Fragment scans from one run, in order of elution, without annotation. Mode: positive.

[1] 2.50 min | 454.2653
254.1493 / 195; 244.1296 / 279; 215.1399 / 999; 178.0703 / 185; 171.0813 / 176; 167.0829 / 191; 156.0817 / 186; 130.0508 / 185; 129.1027 / 747; 110.0732 / 213

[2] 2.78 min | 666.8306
666.8299 / 630; 665.3076 / 354; 663.3084 / 232; 463.2193 / 206; 435.2194 / 232; 366.1619 / 245; 300.1563 / 565; 244.1262 / 261; 203.1020 / 999; 155.0832 / 235

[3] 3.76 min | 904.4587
904.4587 / 445; 674.3475 / 165; 528.2817 / 218; 527.2819 / 999; 440.2469 / 199; 430.2207 / 124; 428.2137 / 226; 404.1596 / 150; 323.1719 / 143; 229.1544 / 124

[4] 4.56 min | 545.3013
473.2745 / 364; 383.2275 / 999; 360.1913 / 509; 300.1948 / 333; 296.1986 / 330; 229.1521 / 817; 217.1338 / 263; 201.1206 / 782; 200.1406 / 329; 173.1289 / 700

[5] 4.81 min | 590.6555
514.6176 / 119; 478.2596 / 134; 467.9172 / 105; 230.1111 / 216; 229.1523 / 139; 200.1387 / 999; 183.1457 / 123; 183.1115 / 274; 155.1206 / 201; 86.0964 / 135

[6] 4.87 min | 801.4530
629.8961 / 185; 453.2888 / 176; 409.2460 / 168; 361.1914 / 440; 360.1892 / 999; 344.1987 / 267; 341.1867 / 171; 263.1391 / 200; 245.1143 / 178; 211.1427 / 270

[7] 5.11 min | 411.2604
285.1762 / 51; 271.2478 / 189; 270.2423 / 999; 263.1180 / 49; 248.8858 / 50; 233.1908 / 49; 228.0527 / 47; 226.2178 / 131; 201.7669 / 53; 100.0517 / 54

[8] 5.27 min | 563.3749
563.3758 / 999; 496.0909 / 128; 397.9876 / 135; 303.9903 / 157; 275.1541 / 123; 262.9854 / 146; 249.0862 / 137; 186.1713 / 141; 186.0900 / 141; 119.8857 / 164

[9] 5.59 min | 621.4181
621.4180 / 999; 619.3217 / 124; 545.0721 / 103; 523.0314 / 97; 436.9287 / 98; 413.2573 / 105; 395.0152 / 110; 255.1308 / 100; 232.0931 / 103; 200.1183 / 112

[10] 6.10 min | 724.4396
439.2029 / 50; 438.1980 / 264; 437.1949 / 999; 313.3581 / 109; 296.3307 / 25

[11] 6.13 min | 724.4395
486.2318 / 29; 442.1259 / 29; 439.2272 / 43; 439.1985 / 83; 438.1980 / 197; 437.1934 / 999; 314.3587 / 83; 313.3590 / 277; 296.3314 / 169; 198.8913 / 36

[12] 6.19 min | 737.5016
737.5029 / 697; 536.0672 / 129; 439.2053 / 245; 438.1957 / 483; 437.1949 / 999; 394.3033 / 137; 331.1730 / 120; 321.1817 / 116; 271.0897 / 118; 120.0793 / 380

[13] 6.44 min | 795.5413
795.5421 / 999; 608.5458 / 122; 430.9277 / 137; 407.3134 / 120; 371.9557 / 155; 322.9765 / 133; 233.1721 / 146; 215.1454 / 157; 151.0065 / 131; 135.0234 / 133

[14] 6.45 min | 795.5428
795.5432 / 999; 559.1257 / 132; 549.0372 / 138; 495.1477 / 149; 470.6904 / 136; 451.1743 / 125; 437.2036 / 136; 418.9050 / 120; 366.3259 / 120; 278.1527 / 163

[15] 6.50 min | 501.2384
410.1921 / 266; 409.1903 / 943; 355.1702 / 148; 354.1669 / 336; 353.1643 / 984; 336.1619 / 266; 335.1535 / 999; 317.1415 / 507; 302.1809 / 129; 131.0033 / 170

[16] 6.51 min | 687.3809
595.3287 / 61; 413.2780 / 71; 411.1949 / 85; 410.1933 / 284; 409.1917 / 999; 353.1597 / 257; 336.1539 / 65; 335.1529 / 311; 323.1669 / 59; 253.1568 / 58

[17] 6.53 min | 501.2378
410.1954 / 126; 409.1881 / 512; 371.1739 / 94; 353.2010 / 125; 353.1642 / 500; 337.1677 / 119; 336.1562 / 270; 335.1556 / 999; 317.1443 / 364; 119.0038 / 87

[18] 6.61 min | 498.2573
496.3216 / 146; 467.2086 / 129; 409.1924 / 255; 353.1695 / 320; 335.1506 / 320; 317.1600 / 175; 292.8644 / 133; 237.8768 / 144; 184.0726 / 999; 170.9979 / 127

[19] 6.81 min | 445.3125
445.3128 / 999; 313.9280 / 128; 312.9461 / 128; 295.0119 / 132; 292.3376 / 142; 275.1546 / 128; 261.9875 / 134; 223.0462 / 132; 172.9533 / 125; 118.9583 / 132

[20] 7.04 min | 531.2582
531.2567 / 999; 457.2086 / 134; 437.1900 / 198; 411.3028 / 202; 330.7874 / 154; 254.9946 / 147; 243.1179 / 171; 184.1295 / 171; 134.0208 / 130; 80.9458 / 127

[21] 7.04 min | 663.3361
663.3345 / 999; 661.4473 / 808; 625.0966 / 175; 523.4640 / 188; 366.0303 / 167; 350.2905 / 165; 287.0999 / 167; 223.0611 / 199; 131.0002 / 201; 120.0798 / 173

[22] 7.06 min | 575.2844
575.2808 / 999; 559.3428 / 102; 495.3226 / 97; 456.3282 / 152; 455.3318 / 290; 445.4800 / 103; 408.1327 / 82; 387.6613 / 86; 220.1754 / 85; 151.0146 / 114

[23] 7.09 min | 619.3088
619.3093 / 999; 525.1697 / 72; 499.3724 / 49; 420.9952 / 49; 362.0356 / 47; 340.9214 / 43; 325.7227 / 42; 311.9440 / 53; 303.2281 / 50; 244.8935 / 43

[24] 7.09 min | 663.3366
663.3328 / 999; 661.4449 / 119; 379.2003 / 65; 344.1481 / 61; 313.3605 / 64; 284.0992 / 75; 241.0882 / 62; 240.1847 / 64; 221.1379 / 63; 118.0924 / 70

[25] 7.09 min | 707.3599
707.3619 / 999; 678.8838 / 69; 616.3536 / 69; 607.4237 / 76; 560.3678 / 72; 505.7544 / 67; 465.4524 / 66; 427.9372 / 85; 325.2278 / 94; 91.0549 / 103

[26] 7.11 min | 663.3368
663.3369 / 999; 661.4547 / 120; 617.3519 / 68; 534.0181 / 64; 487.1265 / 57; 401.2268 / 62; 342.2042 / 69; 233.1908 / 71; 144.0945 / 77; 112.0328 / 86

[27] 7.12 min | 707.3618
707.3632 / 999; 705.3360 / 131; 605.4371 / 122; 571.1730 / 110; 444.9980 / 112; 415.2562 / 110; 387.2077 / 112; 375.2495 / 116; 242.2815 / 108; 109.1001 / 137

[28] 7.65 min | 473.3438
473.3427 / 999; 361.0871 / 112; 335.3035 / 112; 303.1245 / 122; 276.9212 / 135; 215.9775 / 110; 183.1163 / 116; 167.0745 / 110; 166.0637 / 122; 149.0569 / 114

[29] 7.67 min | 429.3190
429.3148 / 999; 373.7332 / 72; 324.3334 / 79; 303.0690 / 73; 293.1806 / 77; 259.1761 / 89; 243.8712 / 76; 165.1861 / 72; 142.9393 / 90; 107.0602 / 103

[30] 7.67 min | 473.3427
473.3461 / 999; 438.2133 / 126; 414.1424 / 133; 408.2330 / 139; 381.2066 / 135; 363.1562 / 153; 297.3308 / 153; 282.1491 / 130; 182.9710 / 130; 168.9839 / 175

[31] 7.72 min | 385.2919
385.2912 / 999; 331.2098 / 77; 324.3267 / 209; 285.0146 / 76; 281.2449 / 80; 195.9833 / 70; 175.0323 / 80; 109.1332 / 74; 91.0530 / 92; 81.0154 / 77

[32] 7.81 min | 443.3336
443.3356 / 999; 353.2276 / 87; 335.2123 / 87; 324.0709 / 77; 279.1574 / 132; 221.1497 / 94; 179.0049 / 81; 130.9999 / 74; 121.0596 / 81; 115.0362 / 85

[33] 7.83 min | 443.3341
443.3346 / 999; 356.3167 / 107; 352.6973 / 123; 237.1107 / 102; 194.8522 / 116; 182.1383 / 119; 181.1203 / 119; 179.0767 / 109; 131.0022 / 103; 97.1048 / 107

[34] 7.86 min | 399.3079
399.3090 / 999; 375.1454 / 145; 371.0292 / 115; 359.2124 / 122; 332.9273 / 164; 309.2957 / 143; 297.1692 / 126; 243.0681 / 129; 236.9274 / 157; 97.0247 / 117

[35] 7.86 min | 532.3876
532.3867 / 999; 376.2821 / 612; 358.8282 / 522; 285.2836 / 513; 265.1792 / 657; 195.1134 / 576; 169.0125 / 576; 135.0052 / 504; 133.0926 / 765; 117.0901 / 747

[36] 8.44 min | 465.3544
465.3542 / 999; 404.3263 / 127; 354.1923 / 119; 348.2835 / 114; 209.1119 / 116; 198.0230 / 99; 187.9767 / 112; 164.9333 / 112; 118.9690 / 168; 85.0987 / 136

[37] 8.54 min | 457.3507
457.3493 / 999; 408.0891 / 147; 357.9854 / 122; 331.1381 / 124; 227.1981 / 120; 204.9249 / 118; 193.9795 / 130; 185.0396 / 130; 178.1631 / 147; 96.0871 / 112

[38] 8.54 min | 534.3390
534.3405 / 999; 531.3848 / 260; 508.7058 / 123; 489.1779 / 146; 423.2122 / 132; 422.2110 / 476; 242.2785 / 137; 209.9870 / 130; 173.0736 / 128; 132.9872 / 262

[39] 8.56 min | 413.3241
413.3242 / 999; 320.9938 / 93; 256.0239 / 83; 176.0618 / 99; 159.1188 / 83; 153.0576 / 115; 140.9948 / 82; 135.0052 / 110; 119.0830 / 113; 102.0581 / 116

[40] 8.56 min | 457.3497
457.3489 / 999; 417.1785 / 100; 397.1398 / 98; 394.0755 / 101; 389.2483 / 132; 343.2198 / 107; 295.2286 / 98; 171.1072 / 98; 141.1247 / 94; 109.1022 / 109

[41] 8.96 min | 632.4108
632.4103 / 999; 630.3898 / 202; 572.3879 / 310; 520.2853 / 176; 461.2614 / 284; 460.2628 / 429; 408.1589 / 160; 351.0973 / 155; 236.1137 / 152; 207.8860 / 148

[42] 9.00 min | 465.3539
465.3546 / 999; 463.3495 / 109; 360.2754 / 121; 353.2262 / 286; 256.1637 / 106; 237.1231 / 98; 189.0905 / 104; 180.9144 / 116; 171.0578 / 96; 83.0989 / 98

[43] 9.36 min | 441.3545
441.3541 / 999; 401.2893 / 133; 343.2166 / 116; 277.1832 / 131; 275.1053 / 122; 191.1438 / 137; 179.1517 / 118; 135.0054 / 154; 103.0366 / 133; 93.0713 / 126

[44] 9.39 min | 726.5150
726.5118 / 82; 724.4256 / 125; 687.4395 / 172; 686.4413 / 327; 685.4332 / 999; 587.6281 / 90; 244.1660 / 151; 215.1411 / 137; 175.1331 / 148; 117.0911 / 179

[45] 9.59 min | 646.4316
646.4294 / 999; 586.4088 / 267; 535.3118 / 97; 534.3015 / 131; 474.2829 / 98; 280.1898 / 81; 280.1560 / 94; 262.1423 / 150; 234.1504 / 169; 188.1107 / 78

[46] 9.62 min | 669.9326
669.9315 / 999; 415.2394 / 568; 280.1513 / 408; 258.1590 / 614; 233.1753 / 394; 229.1399 / 527; 227.1293 / 426; 203.1268 / 683; 145.0839 / 527; 87.0423 / 454

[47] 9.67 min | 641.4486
641.4557 / 286; 639.4351 / 286; 477.3173 / 999; 472.2747 / 294; 298.1648 / 350; 280.1535 / 480; 263.1461 / 273; 260.1236 / 284; 234.1462 / 245; 207.1498 / 386

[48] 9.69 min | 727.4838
727.4897 / 132; 687.4396 / 159; 686.4399 / 582; 685.4358 / 999; 589.5135 / 62; 563.3609 / 76; 561.3931 / 51; 560.3841 / 57; 361.2133 / 68; 306.1724 / 58

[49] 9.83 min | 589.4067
565.8635 / 95; 414.2597 / 84; 413.2689 / 163; 392.2540 / 84; 327.3356 / 81; 310.3204 / 93; 288.1983 / 81; 199.1311 / 999; 197.0813 / 99; 189.0384 / 122

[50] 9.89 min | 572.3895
572.3918 / 999; 569.4239 / 258; 512.3720 / 263; 460.2723 / 220; 413.2579 / 192; 342.1184 / 181; 266.1366 / 337; 248.1258 / 353; 185.0821 / 181; 177.0868 / 258

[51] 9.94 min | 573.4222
573.4199 / 999; 462.3057 / 310; 461.2954 / 291; 400.2493 / 243; 359.2313 / 365; 331.2392 / 266; 248.0882 / 201; 247.1039 / 227; 202.1185 / 264; 177.0882 / 217

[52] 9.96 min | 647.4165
647.4139 / 999; 645.4892 / 178; 603.4229 / 131; 587.3907 / 176; 537.2874 / 184; 535.2908 / 125; 431.2666 / 127; 235.1356 / 289; 207.1016 / 136; 155.1020 / 136

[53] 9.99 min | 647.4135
647.4119 / 999; 645.4884 / 600; 587.4024 / 221; 475.2799 / 173; 281.1451 / 125; 263.1287 / 137; 235.1319 / 236; 185.1202 / 108; 133.0991 / 106; 130.9043 / 123

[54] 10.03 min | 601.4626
601.4617 / 999; 599.8201 / 153; 597.5098 / 125; 514.2354 / 157; 469.3166 / 121; 464.0645 / 142; 460.4273 / 159; 149.0231 / 119; 140.9642 / 115; 123.1135 / 144

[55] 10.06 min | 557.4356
557.4364 / 999; 515.3229 / 47; 457.2723 / 80; 454.5198 / 42; 372.1008 / 46; 357.6905 / 57; 243.1384 / 42; 223.1432 / 41; 197.0780 / 51; 180.9995 / 42

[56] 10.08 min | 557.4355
557.4382 / 999; 555.3759 / 93; 555.3310 / 98; 457.2820 / 70; 401.2253 / 71; 358.3036 / 80; 283.2648 / 70; 232.1317 / 79; 191.0824 / 103; 52.9270 / 73

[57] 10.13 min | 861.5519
731.4188 / 231; 619.2910 / 177; 581.2389 / 305; 563.2233 / 278; 528.3056 / 316; 527.3012 / 999; 472.2432 / 273; 471.2388 / 819; 416.1754 / 208; 415.1749 / 698

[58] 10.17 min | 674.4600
674.4571 / 999; 562.3471 / 195; 421.2582 / 197; 391.2777 / 229; 335.2187 / 364; 312.1475 / 243; 294.1333 / 486; 293.1707 / 192; 276.1176 / 218; 250.1462 / 192

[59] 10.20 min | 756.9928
757.0005 / 999; 482.3094 / 325; 336.1732 / 275; 324.7542 / 306; 287.1829 / 399; 261.1615 / 341; 258.1523 / 275; 229.1428 / 403; 203.1261 / 314; 200.1205 / 558

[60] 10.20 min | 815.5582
815.5535 / 999; 813.0819 / 208; 545.3491 / 163; 412.8198 / 208; 312.9273 / 160; 244.1610 / 168; 186.1209 / 421; 175.1318 / 346; 157.1210 / 170; 117.0904 / 290

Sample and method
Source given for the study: Homo sapiens
Mass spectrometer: maXis
Preparation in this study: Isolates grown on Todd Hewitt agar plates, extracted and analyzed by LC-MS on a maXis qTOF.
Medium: Todd Hewitt agar
Material: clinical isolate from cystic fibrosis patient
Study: CF Strains Todd Hewitt Agar
Repository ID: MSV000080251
